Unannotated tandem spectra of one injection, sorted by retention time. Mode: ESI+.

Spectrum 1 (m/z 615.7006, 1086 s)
++ (5-20%): 337.278 / 381.319 / 391.270 / 501.465 / 503.356 / 505.443 / 517.309 / 524.284 / 531.349 / 532.476 / 541.406 / 545.402 / 559.496 / 575.472 / 595.812. +++ (>20%): 523.405 / 597.434 / 598.414.

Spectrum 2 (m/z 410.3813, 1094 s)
++ (5-20%): 134.102 / 191.043 / 284.151. +++ (>20%): 162.068 / 190.040 / 283.152 / 289.061.

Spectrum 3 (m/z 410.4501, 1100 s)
++ (5-20%): 134.060 / 191.083. +++ (>20%): 162.098 / 190.058 / 283.126 / 284.133 / 289.099.

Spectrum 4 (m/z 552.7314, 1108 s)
++ (5-20%): 359.914 / 362.926 / 455.214 / 471.670 / 490.289 / 490.857 / 491.187 / 491.463 / 491.824 / 492.213 / 492.750 / 493.077 / 493.510 / 522.651 / 523.123 / 523.459 / 523.705. +++ (>20%): 361.889.

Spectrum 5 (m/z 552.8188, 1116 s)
++ (5-20%): 359.889 / 362.885 / 455.212 / 473.568 / 489.680 / 491.203 / 492.541 / 493.686 / 494.092 / 494.744 / 495.504 / 496.772 / 522.743 / 523.086 / 523.434 / 523.720. +++ (>20%): 361.882 / 492.128.

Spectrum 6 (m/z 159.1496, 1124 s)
++ (5-20%): 108.928 / 140.991. +++ (>20%): 100.115 / 107.961 / 112.984 / 114.966 / 139.955 / 141.960 / 148.905 / 149.947.

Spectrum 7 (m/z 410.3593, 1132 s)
+ (<5%): 379.203 / 387.752. ++ (5-20%): 134.116 / 163.085 / 191.050 / 284.119. +++ (>20%): 162.098 / 190.075 / 283.133 / 289.079.

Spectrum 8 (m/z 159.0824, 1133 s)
++ (5-20%): 112.977 / 113.954 / 135.916. +++ (>20%): 115.010 / 141.992 / 149.955.

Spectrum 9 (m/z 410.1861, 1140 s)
+ (<5%): 336.129. ++ (5-20%): 134.115 / 163.084 / 190.987. +++ (>20%): 162.075 / 190.074 / 283.138 / 284.167 / 289.086.

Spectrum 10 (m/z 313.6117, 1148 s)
+++ (>20%): 109.089 / 121.114 / 123.151 / 151.119 / 163.090 / 204.116 / 217.077 / 220.993 / 227.105 / 238.939 / 239.236 / 257.181 / 267.121 / 268.122 / 283.864 / 285.182 / 291.020 / 309.147.

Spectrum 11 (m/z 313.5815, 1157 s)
+++ (>20%): 123.136 / 137.166 / 170.974 / 173.178 / 199.991 / 215.178 / 227.115 / 228.233 / 239.190 / 257.108 / 267.307 / 268.273 / 283.985 / 284.810 / 287.150 / 288.762 / 299.739 / 299.929.

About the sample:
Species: Fungi
Instrument: amaZon X
Preparation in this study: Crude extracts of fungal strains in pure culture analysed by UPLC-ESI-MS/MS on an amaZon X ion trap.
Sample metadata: method: UPLC-ESI-MS/MS, amaZon X; material: crude extract of pure fungal culture; setting: root endosphere isolate
Study: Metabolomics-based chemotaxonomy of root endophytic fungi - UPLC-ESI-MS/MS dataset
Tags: Endophytes, Fungi
